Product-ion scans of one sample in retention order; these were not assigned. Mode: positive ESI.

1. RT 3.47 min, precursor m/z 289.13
83.049 Th / 158
111.086 Th / 246
177.115 Th / 210
178.123 Th / 96
210.095 Th / 88
243.112 Th / 57
243.925 Th / 154
244.015 Th / 307
245.128 Th / 185
266.120 Th / 57
271.108 Th / 999
271.139 Th / 57
284.131 Th / 79

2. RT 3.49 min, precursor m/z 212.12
116.049 Th / 60
125.054 Th / 905
133.017 Th / 41
134.059 Th / 613
154.075 Th / 87
183.096 Th / 378
191.059 Th / 62
194.154 Th / 82
212.117 Th / 999

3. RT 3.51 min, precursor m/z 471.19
83.049 Th / 50
164.107 Th / 12
257.136 Th / 12
315.177 Th / 57
331.172 Th / 21
333.187 Th / 119
373.220 Th / 283
395.135 Th / 19
436.130 Th / 21
471.187 Th / 999

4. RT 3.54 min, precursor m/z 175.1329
75.044 Th / 253
79.054 Th / 114
81.070 Th / 183
87.081 Th / 85
97.065 Th / 940
99.080 Th / 160
115.075 Th / 999
117.091 Th / 602
160.098 Th / 83

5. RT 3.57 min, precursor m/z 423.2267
131.002 Th / 40
133.017 Th / 105
151.028 Th / 54
185.048 Th / 60
189.043 Th / 52
191.059 Th / 134
203.059 Th / 128
205.073 Th / 76
229.074 Th / 176
231.090 Th / 245
247.085 Th / 389
249.101 Th / 999
405.119 Th / 53
423.225 Th / 822

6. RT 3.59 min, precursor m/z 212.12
116.049 Th / 60
117.091 Th / 41
125.054 Th / 913
133.017 Th / 46
134.059 Th / 654
154.075 Th / 115
183.096 Th / 387
191.059 Th / 64
194.117 Th / 51
212.117 Th / 999

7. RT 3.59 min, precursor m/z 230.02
165.037 Th / 43
184.960 Th / 999
198.077 Th / 60
210.095 Th / 45
230.018 Th / 624

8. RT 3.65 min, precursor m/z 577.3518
177.115 Th / 999
178.123 Th / 546
221.165 Th / 800
532.294 Th / 140

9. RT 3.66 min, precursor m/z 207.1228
85.065 Th / 86
103.075 Th / 401
117.091 Th / 110
131.070 Th / 999

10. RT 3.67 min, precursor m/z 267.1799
75.044 Th / 999
89.060 Th / 64
91.039 Th / 104
93.055 Th / 98
97.065 Th / 73
99.080 Th / 85
115.075 Th / 188
117.091 Th / 594
133.086 Th / 751
151.097 Th / 101
175.133 Th / 82
191.128 Th / 108
267.180 Th / 206

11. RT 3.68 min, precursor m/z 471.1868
83.049 Th / 38
315.178 Th / 215
331.173 Th / 20
333.188 Th / 172
373.220 Th / 429
453.181 Th / 17
471.187 Th / 999

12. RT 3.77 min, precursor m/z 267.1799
75.044 Th / 649
91.039 Th / 49
93.055 Th / 119
97.065 Th / 93
99.081 Th / 73
113.060 Th / 45
115.075 Th / 246
117.091 Th / 999
133.086 Th / 397
151.097 Th / 82
173.117 Th / 52
175.133 Th / 130
191.128 Th / 57
267.180 Th / 192

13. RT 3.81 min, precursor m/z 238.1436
133.065 Th / 45
135.080 Th / 150
163.075 Th / 800
181.086 Th / 186
193.086 Th / 999
206.118 Th / 71
238.144 Th / 132

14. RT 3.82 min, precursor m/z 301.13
153.055 Th / 50
196.960 Th / 53
208.977 Th / 44
209.137 Th / 71
213.110 Th / 44
214.969 Th / 40
219.102 Th / 40
228.002 Th / 138
242.018 Th / 188
255.120 Th / 999
255.997 Th / 71
268.154 Th / 54
269.157 Th / 751

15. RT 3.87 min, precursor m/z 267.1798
75.044 Th / 999
81.070 Th / 55
89.060 Th / 44
91.039 Th / 56
93.055 Th / 60
97.065 Th / 141
99.080 Th / 232
101.096 Th / 62
113.060 Th / 101
115.075 Th / 310
117.091 Th / 598
133.086 Th / 621
143.107 Th / 58
173.117 Th / 116
175.133 Th / 64
191.128 Th / 93
209.138 Th / 81
267.180 Th / 284

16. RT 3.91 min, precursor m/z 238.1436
133.065 Th / 44
135.080 Th / 138
163.075 Th / 766
181.086 Th / 184
193.086 Th / 999
206.118 Th / 70
238.144 Th / 122

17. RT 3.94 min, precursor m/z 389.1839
117.091 Th / 180
120.995 Th / 256
139.006 Th / 999
157.017 Th / 112
197.048 Th / 282

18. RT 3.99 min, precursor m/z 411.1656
157.084 Th / 20
178.999 Th / 21
197.115 Th / 87
215.126 Th / 26
255.157 Th / 188
271.152 Th / 30
273.167 Th / 187
295.082 Th / 20
313.198 Th / 440
393.161 Th / 25
411.167 Th / 999

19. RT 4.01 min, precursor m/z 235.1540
83.049 Th / 999
85.065 Th / 63
87.044 Th / 53
101.060 Th / 119
141.091 Th / 127
159.102 Th / 77

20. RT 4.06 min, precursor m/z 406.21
117.091 Th / 383
120.995 Th / 201
139.006 Th / 999
157.017 Th / 119
175.133 Th / 76
179.037 Th / 45
197.048 Th / 408
215.059 Th / 55
255.090 Th / 96
273.100 Th / 57
313.131 Th / 46
389.185 Th / 71

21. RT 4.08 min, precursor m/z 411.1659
197.115 Th / 100
212.099 Th / 20
255.157 Th / 174
271.152 Th / 30
273.167 Th / 189
313.198 Th / 443
393.162 Th / 25
411.167 Th / 999

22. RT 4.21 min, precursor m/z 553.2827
83.049 Th / 11
391.230 Th / 124
407.225 Th / 105
553.283 Th / 999

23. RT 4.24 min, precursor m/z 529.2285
83.049 Th / 43
227.125 Th / 17
315.177 Th / 23
333.188 Th / 18
355.209 Th / 18
373.220 Th / 221
389.214 Th / 27
391.230 Th / 166
413.251 Th / 16
431.261 Th / 392
511.218 Th / 20
529.229 Th / 999

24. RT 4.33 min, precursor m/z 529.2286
83.049 Th / 37
169.084 Th / 16
315.177 Th / 100
333.188 Th / 26
355.210 Th / 27
373.220 Th / 227
389.215 Th / 23
391.230 Th / 205
413.252 Th / 17
431.262 Th / 380
453.176 Th / 26
471.188 Th / 17
511.220 Th / 25
529.229 Th / 999

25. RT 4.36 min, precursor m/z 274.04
168.965 Th / 41
196.960 Th / 189
214.970 Th / 130
242.017 Th / 999

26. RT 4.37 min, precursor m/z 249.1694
75.044 Th / 999
91.039 Th / 108
97.065 Th / 147
99.080 Th / 47
113.060 Th / 56
115.075 Th / 336
117.091 Th / 108
133.086 Th / 522
191.128 Th / 72
249.167 Th / 86

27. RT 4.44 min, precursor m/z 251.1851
99.080 Th / 66
115.075 Th / 62
117.091 Th / 999
175.133 Th / 164
193.144 Th / 71
251.186 Th / 119

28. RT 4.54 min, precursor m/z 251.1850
117.091 Th / 999
135.102 Th / 118
175.133 Th / 44
251.185 Th / 159

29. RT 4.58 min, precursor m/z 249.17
75.044 Th / 196
97.065 Th / 326
115.075 Th / 999
117.091 Th / 98
133.086 Th / 76

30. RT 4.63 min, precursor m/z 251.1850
99.080 Th / 66
115.075 Th / 64
117.091 Th / 999
175.133 Th / 180
251.185 Th / 140

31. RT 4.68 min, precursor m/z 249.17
75.044 Th / 455
97.065 Th / 350
99.080 Th / 41
113.060 Th / 56
115.075 Th / 999
117.091 Th / 108
133.086 Th / 278
173.117 Th / 48
249.170 Th / 114

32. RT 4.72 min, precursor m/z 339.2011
83.049 Th / 223
101.060 Th / 999
117.091 Th / 171
147.065 Th / 103
205.107 Th / 47

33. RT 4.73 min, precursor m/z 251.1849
99.080 Th / 56
115.075 Th / 68
117.091 Th / 999
175.133 Th / 104
251.185 Th / 122

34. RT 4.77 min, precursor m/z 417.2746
84.081 Th / 67
88.076 Th / 122
89.060 Th / 13
102.091 Th / 211
135.081 Th / 19
173.096 Th / 29
216.149 Th / 23
330.207 Th / 14
354.206 Th / 10
356.222 Th / 10
399.265 Th / 11
417.275 Th / 999

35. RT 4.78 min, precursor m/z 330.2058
84.081 Th / 107
102.091 Th / 320
107.049 Th / 23
135.080 Th / 230
267.138 Th / 88
330.206 Th / 999

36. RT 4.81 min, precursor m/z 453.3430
83.086 Th / 25
100.112 Th / 289
111.044 Th / 22
127.087 Th / 17
128.071 Th / 32
139.087 Th / 37
140.071 Th / 17
182.154 Th / 93
209.165 Th / 307
210.149 Th / 272
216.149 Th / 17
226.191 Th / 113
227.176 Th / 16
228.159 Th / 23
326.280 Th / 52
335.244 Th / 16
336.228 Th / 106
407.195 Th / 30
417.322 Th / 19
435.333 Th / 361
453.344 Th / 999

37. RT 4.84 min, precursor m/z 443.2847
75.044 Th / 58
81.070 Th / 231
83.049 Th / 999
85.065 Th / 75
87.044 Th / 264
99.044 Th / 104
101.060 Th / 162
109.065 Th / 70
127.075 Th / 509
129.091 Th / 171
141.091 Th / 220
159.102 Th / 131
217.143 Th / 55
443.285 Th / 57

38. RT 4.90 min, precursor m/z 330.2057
84.081 Th / 98
102.091 Th / 265
107.049 Th / 23
135.080 Th / 189
164.107 Th / 15
267.138 Th / 80
330.206 Th / 999

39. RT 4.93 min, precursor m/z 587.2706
83.049 Th / 29
227.126 Th / 20
315.178 Th / 29
355.209 Th / 24
373.220 Th / 122
391.230 Th / 24
413.251 Th / 36
431.262 Th / 193
447.257 Th / 28
449.272 Th / 206
453.176 Th / 19
471.293 Th / 20
489.303 Th / 375
511.218 Th / 37
529.228 Th / 16
569.261 Th / 24
587.271 Th / 999

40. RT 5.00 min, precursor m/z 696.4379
87.044 Th / 172
89.060 Th / 999
131.070 Th / 51
133.086 Th / 607
164.107 Th / 242
177.112 Th / 160
178.123 Th / 57

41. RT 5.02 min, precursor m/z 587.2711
83.049 Th / 34
227.125 Th / 15
297.166 Th / 21
315.178 Th / 36
333.188 Th / 20
355.209 Th / 36
373.220 Th / 129
391.231 Th / 32
413.251 Th / 36
431.262 Th / 194
447.257 Th / 24
449.272 Th / 202
453.176 Th / 38
489.303 Th / 351
511.218 Th / 49
529.227 Th / 19
569.262 Th / 23
587.271 Th / 999

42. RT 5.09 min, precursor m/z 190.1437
86.097 Th / 495
96.081 Th / 245
97.065 Th / 65
114.091 Th / 940
115.075 Th / 55
132.102 Th / 72
190.144 Th / 999

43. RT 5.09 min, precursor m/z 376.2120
84.081 Th / 99
102.091 Th / 177
107.049 Th / 146
133.065 Th / 8
145.065 Th / 108
181.086 Th / 32
206.118 Th / 14
358.202 Th / 16
376.212 Th / 999

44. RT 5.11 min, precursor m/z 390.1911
84.081 Th / 119
102.091 Th / 211
107.049 Th / 125
145.065 Th / 131
195.065 Th / 105
344.187 Th / 16
372.183 Th / 14
390.190 Th / 999

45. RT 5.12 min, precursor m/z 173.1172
75.044 Th / 206
79.054 Th / 72
87.080 Th / 90
97.065 Th / 999
115.075 Th / 895

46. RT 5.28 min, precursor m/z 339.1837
75.027 Th / 95
87.026 Th / 52
91.021 Th / 134
97.065 Th / 52
101.042 Th / 58
103.021 Th / 41
111.086 Th / 251
113.042 Th / 139
115.075 Th / 142
117.091 Th / 456
129.037 Th / 119
131.053 Th / 119
145.032 Th / 139
147.047 Th / 999
175.133 Th / 112
178.123 Th / 105
187.079 Th / 95
205.089 Th / 259
263.131 Th / 63
266.121 Th / 73
321.173 Th / 278

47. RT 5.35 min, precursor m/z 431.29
83.049 Th / 72
84.081 Th / 44
87.044 Th / 22
100.076 Th / 20
102.091 Th / 364
104.983 Th / 75
127.075 Th / 29
173.096 Th / 60
236.164 Th / 486
431.290 Th / 999

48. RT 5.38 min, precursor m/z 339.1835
75.026 Th / 174
79.054 Th / 73
87.026 Th / 88
89.042 Th / 52
91.021 Th / 209
97.065 Th / 111
99.080 Th / 57
101.042 Th / 83
103.021 Th / 85
113.042 Th / 479
115.075 Th / 335
117.091 Th / 649
129.037 Th / 160
131.053 Th / 194
145.032 Th / 88
147.047 Th / 999
175.133 Th / 172
187.079 Th / 104
205.089 Th / 503
263.131 Th / 92
265.146 Th / 84
321.173 Th / 243

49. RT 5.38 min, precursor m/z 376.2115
84.081 Th / 70
102.091 Th / 275
105.070 Th / 13
107.049 Th / 105
121.065 Th / 12
133.065 Th / 98
145.065 Th / 87
181.086 Th / 40
208.133 Th / 72
358.201 Th / 23
376.212 Th / 999

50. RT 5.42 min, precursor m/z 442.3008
75.044 Th / 69
81.070 Th / 172
83.049 Th / 999
85.065 Th / 85
87.044 Th / 189
99.044 Th / 65
101.060 Th / 111
109.065 Th / 65
113.060 Th / 61
115.075 Th / 81
127.075 Th / 448
129.091 Th / 177
133.086 Th / 46
141.091 Th / 343
159.102 Th / 103
217.143 Th / 66
235.154 Th / 41
275.185 Th / 51
349.223 Th / 48
367.232 Th / 49
425.274 Th / 457

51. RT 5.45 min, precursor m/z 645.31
83.049 Th / 48
227.126 Th / 18
285.168 Th / 25
315.178 Th / 25
355.209 Th / 36
373.220 Th / 66
391.230 Th / 23
413.251 Th / 54
431.262 Th / 152
449.271 Th / 28
453.176 Th / 20
471.292 Th / 46
489.303 Th / 205
505.299 Th / 30
507.314 Th / 196
511.217 Th / 42
529.228 Th / 14
547.345 Th / 330
569.258 Th / 43
587.273 Th / 15
627.301 Th / 21
645.311 Th / 999

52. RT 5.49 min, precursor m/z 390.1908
84.081 Th / 72
101.060 Th / 13
102.091 Th / 243
107.049 Th / 76
145.065 Th / 108
195.065 Th / 81
208.133 Th / 38
344.186 Th / 59
372.181 Th / 33
390.191 Th / 999

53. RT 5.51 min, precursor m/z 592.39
81.070 Th / 153
83.049 Th / 74
87.044 Th / 189
89.060 Th / 999
99.080 Th / 249
117.091 Th / 58
127.075 Th / 66
131.070 Th / 50
133.086 Th / 857
143.107 Th / 191
177.112 Th / 201
187.133 Th / 114
195.123 Th / 43
231.159 Th / 86
447.347 Th / 77
575.364 Th / 109

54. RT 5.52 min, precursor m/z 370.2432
75.044 Th / 42
83.049 Th / 146
99.080 Th / 63
101.060 Th / 598
103.039 Th / 531
115.075 Th / 133
117.091 Th / 999
121.049 Th / 55
159.065 Th / 53
161.081 Th / 452
175.133 Th / 338
179.091 Th / 78
219.123 Th / 80
233.175 Th / 41
237.133 Th / 67
309.226 Th / 48
353.217 Th / 193

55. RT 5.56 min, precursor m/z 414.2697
83.049 Th / 135
99.080 Th / 53
101.060 Th / 999
103.039 Th / 78
115.075 Th / 126
117.055 Th / 52
117.091 Th / 769
147.065 Th / 169
159.102 Th / 42
161.081 Th / 44
175.133 Th / 300
177.114 Th / 73
187.097 Th / 59
205.107 Th / 168
233.175 Th / 53
263.149 Th / 69
397.244 Th / 101

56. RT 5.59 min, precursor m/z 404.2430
83.049 Th / 8
84.081 Th / 80
102.091 Th / 163
107.049 Th / 13
135.080 Th / 154
173.096 Th / 80
209.117 Th / 40
386.234 Th / 8
404.243 Th / 999

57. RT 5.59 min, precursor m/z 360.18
83.049 Th / 10
84.081 Th / 129
102.091 Th / 190
107.049 Th / 47
145.065 Th / 110
164.107 Th / 15
165.055 Th / 166
244.016 Th / 15
297.109 Th / 8
325.127 Th / 11
342.172 Th / 17
360.181 Th / 999

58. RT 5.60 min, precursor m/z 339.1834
75.026 Th / 59
91.021 Th / 99
115.075 Th / 51
117.091 Th / 198
129.037 Th / 46
145.032 Th / 94
147.047 Th / 999
205.089 Th / 222

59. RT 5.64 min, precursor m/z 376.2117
84.081 Th / 57
102.091 Th / 281
105.070 Th / 31
107.049 Th / 14
121.065 Th / 17
133.065 Th / 210
145.065 Th / 45
208.133 Th / 21
358.202 Th / 50
376.211 Th / 999

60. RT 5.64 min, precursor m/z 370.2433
83.049 Th / 138
101.060 Th / 999
103.039 Th / 590
115.075 Th / 72
117.091 Th / 531
145.086 Th / 142
159.065 Th / 49
161.081 Th / 452
175.133 Th / 186
179.091 Th / 141
219.123 Th / 75
237.133 Th / 44
353.217 Th / 162

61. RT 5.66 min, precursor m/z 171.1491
83.086 Th / 118
89.071 Th / 738
171.149 Th / 999

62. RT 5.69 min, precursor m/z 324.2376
75.044 Th / 248
97.065 Th / 211
99.080 Th / 53
113.060 Th / 48
115.075 Th / 999
117.091 Th / 275
133.086 Th / 254
173.117 Th / 108
175.133 Th / 61
191.128 Th / 88
307.211 Th / 826

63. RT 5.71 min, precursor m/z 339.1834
75.026 Th / 53
91.021 Th / 87
115.075 Th / 40
117.091 Th / 185
129.018 Th / 65
145.032 Th / 142
147.047 Th / 999
165.058 Th / 48
205.089 Th / 138

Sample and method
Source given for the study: environmental samples
Acquired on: Q Exactive
Preparation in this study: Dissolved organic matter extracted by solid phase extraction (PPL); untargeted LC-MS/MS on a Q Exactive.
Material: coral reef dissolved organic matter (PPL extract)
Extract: solid phase extraction PPL
Setting: coral reef incubation experiment
Title: Coral reef DOM - REACTOME Hawaii 2017
Keywords: Coral, Incubation, Marine DOM
